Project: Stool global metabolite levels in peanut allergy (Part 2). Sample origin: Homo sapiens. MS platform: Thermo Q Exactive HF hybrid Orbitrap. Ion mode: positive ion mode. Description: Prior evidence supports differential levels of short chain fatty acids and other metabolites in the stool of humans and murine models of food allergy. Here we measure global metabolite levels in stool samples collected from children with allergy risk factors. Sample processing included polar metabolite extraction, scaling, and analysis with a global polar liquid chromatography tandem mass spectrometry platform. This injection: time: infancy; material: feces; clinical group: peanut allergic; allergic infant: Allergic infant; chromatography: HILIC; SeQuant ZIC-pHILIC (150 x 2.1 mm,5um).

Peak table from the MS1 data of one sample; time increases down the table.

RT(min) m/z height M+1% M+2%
5.11 222.0759 1.5e5 - -
5.11 196.0610 1.4e5 - -
5.11 198.0770 1.3e5 - -
5.11 161.0927 1.2e5 - -
5.11 174.1551 1.2e5 - -
5.11 228.0877 9.9e4 - -
5.14 243.1343 7.5e5 9 -
5.14 263.1398 6.9e5 - -
5.14 273.1440 4.2e5 12 -
5.14 152.1286 3.9e5 - -
5.14 220.1179 2.9e5 - -
5.14 148.0972 2.8e5 - -
5.14 302.1486 1.8e5 - -
5.14 218.1229 1.6e5 - -
5.14 183.0881 1.3e5 - -
5.14 278.1584 1.2e5 - -
5.14 276.1332 1.1e5 - -
5.14 174.0348 1.1e5 - -
5.14 125.0713 1.0e5 - -
5.16 273.1454 4.6e5 - -
5.16 148.0974 2.7e5 - -
5.16 408.3085 1.3e5 - -
5.16 171.0769 1.3e5 - -
5.16 170.0930 1.3e5 - -
5.16 180.1599 1.2e5 - -
5.16 272.1253 1.1e5 - -
5.18 292.1376 2.0e5 - -
5.21 243.1350 3.4e5 - -
5.21 206.0852 1.4e5 - -
5.21 188.0927 1.2e5 - -
5.21 300.3430 1.1e5 - -
5.23 255.1349 2.1e5 19 -
5.23 216.1237 1.5e5 - -
5.23 198.0768 1.2e5 - -
5.26 246.0982 3.4e5 - -
5.26 222.0801 1.7e5 - -
5.26 201.0880 9.9e4 - -
5.28 126.0667 4.2e5 - -
5.28 140.0823 3.3e5 - -
5.28 124.0642 3.0e5 - -
